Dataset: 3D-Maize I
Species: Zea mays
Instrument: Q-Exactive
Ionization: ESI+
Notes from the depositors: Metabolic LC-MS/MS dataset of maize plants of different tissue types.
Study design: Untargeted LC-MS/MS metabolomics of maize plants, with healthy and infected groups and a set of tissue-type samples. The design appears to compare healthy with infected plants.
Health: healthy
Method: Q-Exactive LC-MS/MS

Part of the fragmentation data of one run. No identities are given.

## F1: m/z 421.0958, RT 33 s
421.095 (100), 231.048 (65), 213.037 (47), 120.081 (28), 166.087 (20), 224.055 (18), 171.013 (10), 255.982 (8), 196.060 (8), 369.171 (6)

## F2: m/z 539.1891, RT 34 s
120.081 (100), 166.086 (89), 194.045 (19), 167.090 (10), 121.084 (10), 166.050 (9), 366.068 (7), 188.071 (7), 212.056 (6), 214.071 (5)

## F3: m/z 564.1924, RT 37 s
166.086 (100), 120.081 (99), 188.071 (14), 167.092 (9), 121.085 (8), 309.092 (7), 205.098 (4)

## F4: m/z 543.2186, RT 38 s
188.071 (100), 205.097 (32), 146.060 (19), 189.074 (15), 206.101 (5)

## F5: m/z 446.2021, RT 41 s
120.081 (100), 166.086 (83), 121.084 (11), 167.090 (10)

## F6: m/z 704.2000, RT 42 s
293.108 (100), 361.110 (97), 335.119 (78), 164.034 (63), 317.116 (51), 366.079 (47), 182.045 (43), 275.102 (35), 362.117 (25), 294.114 (22)

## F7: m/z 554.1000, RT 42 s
366.067 (100), 120.082 (69), 166.086 (59), 373.061 (56), 392.046 (53), 188.071 (49), 221.051 (43), 367.076 (40), 166.052 (37), 410.065 (36)

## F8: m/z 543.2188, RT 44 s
188.071 (100), 205.097 (34), 146.060 (19), 189.074 (14), 206.100 (5)

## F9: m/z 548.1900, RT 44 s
188.071 (100), 205.097 (31), 146.060 (21), 189.074 (13), 293.108 (9), 335.118 (6), 206.101 (5)

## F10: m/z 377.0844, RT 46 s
377.084 (100), 309.085 (11), 333.094 (6), 291.075 (6), 158.999 (3), 177.009 (3), 147.046 (2), 85.030 (2), 233.031 (2), 173.015 (2)

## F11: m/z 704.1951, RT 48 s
164.034 (100), 361.110 (79), 293.108 (63), 182.045 (62), 335.119 (40), 317.118 (33), 366.079 (28), 275.102 (23), 157.035 (16), 294.110 (16)

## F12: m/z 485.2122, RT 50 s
188.071 (100), 205.097 (31), 146.060 (19), 189.074 (14), 206.101 (5), 148.060 (4)

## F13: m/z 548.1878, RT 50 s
188.071 (100), 205.097 (29), 146.060 (21), 189.074 (14), 206.101 (4)

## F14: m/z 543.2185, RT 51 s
188.071 (100), 205.097 (35), 146.060 (17), 189.074 (15), 206.101 (5)

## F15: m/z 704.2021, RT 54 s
164.034 (100), 182.045 (74), 361.109 (29), 293.108 (16), 165.038 (11), 282.045 (11), 317.118 (11), 335.118 (10), 136.040 (8), 275.103 (7)

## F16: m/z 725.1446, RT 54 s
382.053 (100), 366.080 (24), 383.063 (17), 257.100 (12), 164.037 (11), 339.109 (9), 208.064 (8), 384.061 (7), 297.097 (6), 382.008 (4)

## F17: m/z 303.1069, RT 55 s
101.060 (100), 303.105 (82), 127.039 (25), 81.034 (23), 99.044 (23), 213.039 (21), 285.097 (17), 231.054 (15), 111.044 (14), 85.029 (12)

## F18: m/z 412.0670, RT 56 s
366.068 (100), 367.069 (35), 412.072 (32), 282.050 (24), 368.070 (20), 318.051 (20), 308.067 (18), 294.051 (18), 306.051 (16), 240.038 (15)

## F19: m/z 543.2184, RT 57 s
188.071 (100), 205.097 (37), 146.060 (20), 189.074 (14), 206.100 (6)

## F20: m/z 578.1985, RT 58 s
188.071 (100), 205.097 (34), 146.060 (21), 189.074 (14), 144.081 (5), 206.101 (5)

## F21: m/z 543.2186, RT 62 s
188.071 (100), 205.097 (33), 146.060 (20), 189.074 (15), 206.101 (4)

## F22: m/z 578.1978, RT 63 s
188.071 (100), 205.097 (33), 146.060 (20), 189.074 (15), 206.101 (5)

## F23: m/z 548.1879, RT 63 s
188.071 (100), 205.097 (31), 146.060 (19), 189.074 (15), 144.081 (8), 206.100 (5)

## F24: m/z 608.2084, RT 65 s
188.071 (100), 205.097 (27), 146.060 (20), 189.074 (13), 206.101 (4)

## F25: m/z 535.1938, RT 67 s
188.071 (100), 205.097 (26), 146.060 (22), 189.074 (17), 287.055 (10), 144.081 (7), 206.100 (5)

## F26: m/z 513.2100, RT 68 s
188.071 (100), 205.097 (29), 146.060 (24), 189.074 (15), 144.081 (5), 206.101 (4)

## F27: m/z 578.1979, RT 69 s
188.071 (100), 205.097 (32), 146.060 (20), 189.074 (14), 206.100 (5)

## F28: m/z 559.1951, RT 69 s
188.071 (100), 205.097 (28), 146.060 (22), 189.074 (10)

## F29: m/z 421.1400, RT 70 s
224.055 (100), 196.060 (58), 242.066 (14), 225.059 (14), 181.037 (13), 197.064 (6), 137.047 (6), 153.055 (5)

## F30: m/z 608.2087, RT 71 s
188.071 (100), 205.097 (31), 146.060 (20), 189.074 (13), 206.100 (4)

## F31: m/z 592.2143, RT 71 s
188.071 (100), 205.097 (33), 146.060 (19), 189.074 (14), 144.083 (6), 206.102 (5)

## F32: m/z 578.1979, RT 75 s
188.071 (100), 205.097 (31), 146.060 (19), 189.074 (14), 144.083 (7), 206.104 (6), 203.084 (5)

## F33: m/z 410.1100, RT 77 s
410.106 (100), 248.053 (33), 213.124 (17), 185.042 (12), 203.054 (3), 127.040 (3), 367.106 (3), 147.045 (3), 177.056 (3), 231.050 (2)

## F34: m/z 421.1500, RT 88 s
224.055 (100), 196.060 (65), 242.066 (17), 225.059 (15), 181.037 (12), 197.064 (8), 153.054 (6), 137.047 (5)

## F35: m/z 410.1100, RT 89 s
410.105 (100), 213.123 (58), 248.053 (37), 185.042 (14), 367.100 (11), 144.083 (8), 116.072 (7), 177.057 (6), 231.052 (5), 249.061 (5)

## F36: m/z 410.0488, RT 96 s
213.123 (100), 248.053 (89), 410.054 (33), 185.042 (22), 116.072 (18), 249.060 (11), 127.040 (9), 85.030 (6), 171.151 (6), 136.063 (5)

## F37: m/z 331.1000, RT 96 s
331.100 (100), 81.034 (14), 151.041 (12), 187.147 (6), 86.098 (5), 203.054 (4), 85.030 (2), 109.030 (2), 127.040 (2), 169.086 (2)

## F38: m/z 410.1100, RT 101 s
410.106 (100), 248.053 (36), 213.123 (24), 185.042 (8), 127.041 (6), 85.030 (4), 266.987 (4), 203.055 (4), 249.059 (3), 116.072 (3)

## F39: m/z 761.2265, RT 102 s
178.050 (100), 196.060 (45), 224.055 (31), 208.060 (25), 179.053 (11), 150.055 (11), 194.045 (8), 242.070 (7), 166.052 (7), 226.071 (5)

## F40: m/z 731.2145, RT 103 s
178.050 (100), 196.060 (55), 224.055 (42), 377.084 (41), 166.052 (32), 148.039 (29), 194.045 (18), 150.057 (10), 179.056 (10), 378.087 (9)

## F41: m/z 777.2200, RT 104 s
224.055 (100), 194.045 (67), 196.060 (60), 166.050 (53), 242.066 (29), 212.055 (23), 178.050 (20), 225.059 (13), 208.060 (10), 195.048 (7)

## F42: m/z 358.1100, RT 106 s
178.050 (100), 150.055 (21), 163.039 (13), 179.056 (12), 196.060 (9), 164.042 (9), 165.047 (7), 197.081 (7), 168.066 (6), 110.060 (4)

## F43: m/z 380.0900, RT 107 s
380.095 (100), 163.039 (18), 218.042 (16), 177.055 (13), 145.028 (9), 185.045 (6), 127.039 (3), 135.044 (2), 117.035 (2), 147.046 (2)

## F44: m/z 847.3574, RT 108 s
493.281 (100), 494.284 (35), 265.086 (12), 155.118 (7), 251.070 (5), 229.202 (5), 464.254 (5), 98.097 (4)

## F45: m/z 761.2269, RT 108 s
178.050 (100), 224.055 (65), 196.060 (42), 208.060 (26), 242.066 (20), 179.053 (10), 194.045 (10), 150.055 (10), 163.039 (10), 166.050 (9)

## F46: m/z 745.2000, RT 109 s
377.085 (100), 194.045 (44), 178.052 (37), 166.050 (31), 208.060 (29), 231.015 (24), 212.055 (23), 163.039 (21), 391.100 (20), 378.088 (19)

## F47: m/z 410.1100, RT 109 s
410.106 (100), 248.053 (32), 232.060 (15), 185.045 (9), 177.057 (9), 213.124 (7), 250.071 (6), 176.071 (5), 127.041 (5), 204.068 (4)

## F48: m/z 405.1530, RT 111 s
208.060 (100), 224.055 (14), 226.071 (14), 209.064 (12), 180.065 (11), 196.060 (10), 177.055 (7), 244.058 (6), 178.052 (6), 225.059 (6)

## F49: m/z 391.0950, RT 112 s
194.045 (100), 149.023 (83), 166.050 (80), 177.055 (39), 391.100 (33), 212.055 (24), 215.053 (17), 199.036 (16), 195.048 (13), 145.028 (11)

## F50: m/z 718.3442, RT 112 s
493.281 (100), 494.284 (35), 265.086 (15), 155.120 (8), 251.070 (6), 229.202 (6), 495.287 (6), 98.097 (5), 464.254 (5)

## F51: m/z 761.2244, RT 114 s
178.050 (100), 196.060 (40), 208.060 (32), 224.055 (22), 179.053 (10), 150.055 (10), 226.071 (8), 194.045 (7), 166.050 (6), 242.066 (5)

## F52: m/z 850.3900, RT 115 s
493.281 (100), 494.284 (38), 265.086 (13), 155.118 (8), 229.202 (6), 495.286 (6), 251.070 (5), 464.254 (4), 98.097 (4)

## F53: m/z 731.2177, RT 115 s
178.050 (100), 196.060 (33), 194.045 (17), 166.050 (15), 179.053 (10), 150.055 (9), 212.055 (6)

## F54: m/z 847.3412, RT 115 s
493.281 (100), 494.284 (36), 265.086 (14), 155.120 (7), 251.070 (6), 229.206 (5), 495.288 (4), 464.254 (4), 98.097 (4)

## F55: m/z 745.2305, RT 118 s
178.050 (100), 208.060 (86), 196.060 (27), 226.071 (15), 179.053 (10), 209.064 (10), 150.055 (9), 194.045 (9), 180.066 (7), 166.050 (7)

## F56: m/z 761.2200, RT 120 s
178.050 (100), 208.060 (43), 196.060 (38), 224.055 (18), 179.053 (11), 150.055 (10), 226.071 (10), 194.045 (8), 166.050 (6), 209.064 (4)

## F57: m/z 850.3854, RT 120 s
493.281 (100), 494.284 (37), 265.086 (14), 155.118 (9), 251.070 (7), 495.287 (6), 98.097 (6), 229.202 (6), 214.191 (4)

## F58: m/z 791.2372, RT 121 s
208.060 (100), 224.055 (23), 226.071 (21), 196.060 (14), 209.064 (12), 180.066 (10), 178.050 (8), 242.066 (5)

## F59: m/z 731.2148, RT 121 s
178.050 (100), 196.060 (30), 194.045 (18), 166.050 (16), 179.053 (11), 150.055 (10), 212.055 (6)

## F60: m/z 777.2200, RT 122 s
224.055 (100), 194.045 (96), 166.050 (86), 196.060 (69), 212.055 (37), 242.066 (26), 225.059 (13), 181.037 (13), 178.050 (11), 195.048 (10)

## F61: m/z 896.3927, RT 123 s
493.281 (100), 494.284 (36), 265.086 (13), 155.118 (8), 251.070 (7), 229.202 (6), 98.097 (5), 464.254 (5)

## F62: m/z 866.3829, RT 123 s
493.281 (100), 494.284 (38), 265.086 (14), 155.118 (8), 251.070 (6), 229.202 (5), 464.255 (5), 98.097 (5), 495.287 (5)

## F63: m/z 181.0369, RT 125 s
181.037 (100), 166.014 (75), 163.039 (18), 167.017 (6), 165.042 (5), 95.013 (5), 113.964 (5), 152.060 (4), 136.039 (3), 145.029 (3)

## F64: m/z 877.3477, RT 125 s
493.281 (100), 494.284 (37), 265.086 (19), 155.118 (11), 229.202 (8), 251.070 (7), 464.254 (6), 98.097 (5), 450.238 (4), 214.192 (4)

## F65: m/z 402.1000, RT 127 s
177.055 (100), 145.028 (27), 224.055 (16), 196.060 (12), 178.059 (12), 194.045 (9)

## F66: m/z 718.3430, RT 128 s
493.281 (100), 494.284 (41), 265.086 (16), 155.118 (10), 251.070 (6), 229.202 (6), 464.254 (5), 98.097 (5), 495.287 (4), 493.213 (4)

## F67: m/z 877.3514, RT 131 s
493.281 (100), 494.284 (32), 265.086 (13), 155.118 (8), 229.202 (5), 251.070 (5), 464.254 (5)

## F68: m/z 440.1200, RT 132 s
409.098 (100), 246.037 (60), 169.047 (54), 166.050 (44), 185.042 (34), 410.103 (34), 157.047 (32), 141.052 (30), 96.019 (28), 97.028 (26)

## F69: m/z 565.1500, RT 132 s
379.081 (100), 166.050 (93), 194.045 (68), 325.070 (65), 427.103 (63), 409.092 (62), 391.081 (52), 349.070 (52), 337.071 (45), 295.060 (42)

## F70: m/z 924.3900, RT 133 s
493.281 (100), 494.284 (35), 265.086 (16), 155.120 (8), 464.255 (6), 229.202 (5), 251.070 (5), 98.097 (5), 450.240 (4)

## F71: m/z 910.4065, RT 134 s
493.281 (100), 494.284 (39), 265.086 (17), 155.118 (9), 229.202 (7), 251.070 (6), 464.255 (6), 98.097 (5), 495.286 (4)

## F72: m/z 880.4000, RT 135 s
493.281 (100), 494.284 (41), 265.086 (18), 155.118 (9), 229.202 (7), 251.070 (6), 495.287 (6), 464.254 (6), 98.097 (5)

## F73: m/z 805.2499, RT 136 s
166.050 (100), 196.060 (75), 194.045 (26), 224.055 (18), 226.071 (12), 181.037 (11), 167.053 (10), 197.064 (9), 208.060 (8), 225.062 (7)

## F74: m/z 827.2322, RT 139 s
409.098 (100), 379.087 (36), 185.042 (33), 231.047 (32), 410.103 (31), 440.116 (28), 246.037 (28), 169.047 (25), 157.047 (16), 113.021 (15)

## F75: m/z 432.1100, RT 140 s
224.055 (100), 166.050 (35), 196.060 (28), 208.060 (15), 225.059 (14), 163.039 (13), 181.037 (8), 194.045 (8), 179.058 (6), 137.047 (6)

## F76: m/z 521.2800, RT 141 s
273.065 (100), 271.060 (95), 272.063 (80), 521.276 (61), 265.086 (56), 155.118 (26), 119.049 (20), 257.197 (16), 239.187 (14), 163.039 (14)

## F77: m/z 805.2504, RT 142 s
166.050 (100), 196.060 (68), 194.045 (26), 224.055 (18), 181.037 (10), 226.071 (10), 167.053 (9), 197.064 (7), 225.062 (7), 153.054 (6)

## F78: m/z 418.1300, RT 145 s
196.060 (100), 181.037 (22), 137.047 (14), 153.054 (12), 197.064 (12), 194.045 (7), 225.063 (7), 224.055 (7)

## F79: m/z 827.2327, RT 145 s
409.098 (100), 379.087 (39), 185.042 (33), 169.047 (31), 231.047 (31), 410.103 (31), 246.037 (30), 440.116 (28), 157.047 (19), 96.019 (17)

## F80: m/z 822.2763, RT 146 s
196.060 (100), 224.055 (35), 166.050 (32), 256.081 (23), 437.142 (22), 181.037 (14), 225.062 (11), 197.064 (11), 194.045 (10), 153.055 (7)

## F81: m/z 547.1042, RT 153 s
271.060 (100), 272.063 (19), 301.070 (16)

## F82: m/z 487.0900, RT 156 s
487.083 (100), 271.060 (64), 194.045 (45), 163.039 (35), 325.031 (23), 185.045 (14), 324.024 (13), 127.039 (12), 177.055 (11), 166.050 (10)

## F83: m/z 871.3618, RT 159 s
682.261 (100), 367.129 (47), 683.265 (44), 166.086 (28), 488.190 (25), 204.066 (25), 714.297 (23), 339.139 (20), 353.119 (18), 325.125 (16)

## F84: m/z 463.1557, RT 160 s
196.060 (100), 303.050 (44), 224.055 (22), 181.037 (15), 238.071 (11), 197.064 (11), 225.062 (10), 153.055 (9), 137.047 (7), 163.026 (6)

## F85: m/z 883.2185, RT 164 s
437.093 (100), 169.047 (94), 246.037 (39), 438.098 (34), 407.082 (27), 185.042 (20), 213.037 (17), 468.112 (16), 259.042 (14), 141.052 (14)

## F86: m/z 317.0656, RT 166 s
272.097 (100), 302.042 (53), 300.086 (22), 285.039 (18), 153.021 (13), 303.046 (13), 274.052 (12), 273.100 (11), 257.047 (8), 257.073 (8)

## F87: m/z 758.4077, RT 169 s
344.181 (100), 227.103 (61), 184.073 (41), 199.108 (37), 217.134 (36), 588.303 (30), 345.184 (19), 229.118 (18), 245.130 (15), 301.071 (11)

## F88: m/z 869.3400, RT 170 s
423.056 (100), 166.086 (40), 207.068 (30), 714.293 (29), 730.297 (29), 680.258 (27), 682.276 (25), 424.067 (23), 185.024 (23), 713.290 (22)

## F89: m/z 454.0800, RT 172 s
423.055 (100), 185.021 (46), 157.028 (37), 127.041 (25), 85.030 (25), 109.030 (22), 201.019 (18), 424.067 (18), 81.035 (17), 189.093 (17)

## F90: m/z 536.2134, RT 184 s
237.076 (100), 191.070 (26), 149.060 (22), 209.081 (22), 177.055 (20), 238.079 (18), 148.052 (13), 121.065 (9), 162.031 (8), 131.049 (7)

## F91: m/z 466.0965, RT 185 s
197.042 (100), 435.077 (51), 124.015 (27), 79.016 (17), 225.041 (16), 436.080 (15), 119.011 (11), 127.041 (11), 241.032 (11), 123.119 (10)

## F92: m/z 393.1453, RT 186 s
147.044 (100), 156.081 (39), 229.097 (27), 149.023 (13), 183.092 (9), 148.048 (9), 119.050 (8), 150.029 (7), 157.085 (5), 230.104 (5)

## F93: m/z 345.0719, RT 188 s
273.087 (100), 301.082 (39), 258.063 (22), 274.090 (21), 229.061 (16), 230.083 (12), 302.086 (10), 242.073 (5), 163.039 (4)

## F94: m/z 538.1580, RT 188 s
302.102 (100), 330.097 (44), 237.076 (38), 238.079 (34), 303.106 (22), 191.070 (12), 149.060 (11), 177.055 (11), 348.108 (11), 331.100 (10)

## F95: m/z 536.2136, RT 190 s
237.076 (100), 191.070 (25), 149.060 (19), 238.080 (19), 177.055 (18), 148.052 (12), 209.081 (10), 121.065 (8), 302.102 (7), 162.031 (7)

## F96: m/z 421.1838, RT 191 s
421.183 (100), 224.059 (5), 177.057 (4), 231.051 (4), 196.063 (4), 85.030 (2), 86.098 (2), 127.040 (1), 97.030 (1), 81.071 (1)

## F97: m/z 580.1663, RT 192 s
163.039 (100), 177.055 (83), 207.065 (41), 145.028 (20), 175.039 (13), 164.043 (11), 178.058 (10), 181.050 (6), 147.044 (6), 307.081 (5)

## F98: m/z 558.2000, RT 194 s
252.123 (100), 298.128 (50), 258.110 (40), 220.097 (32), 229.155 (27), 227.107 (25), 512.190 (16), 161.060 (16), 127.041 (15), 85.030 (14)

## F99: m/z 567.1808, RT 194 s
163.039 (100), 219.102 (13), 164.042 (12), 181.050 (7), 307.081 (7), 151.039 (6), 265.107 (5), 189.091 (5), 325.092 (4)

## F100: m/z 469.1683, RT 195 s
287.037 (100), 289.053 (43), 243.052 (16), 425.178 (16), 288.041 (12), 423.170 (8), 245.063 (8), 203.146 (6), 423.072 (6), 382.297 (6)
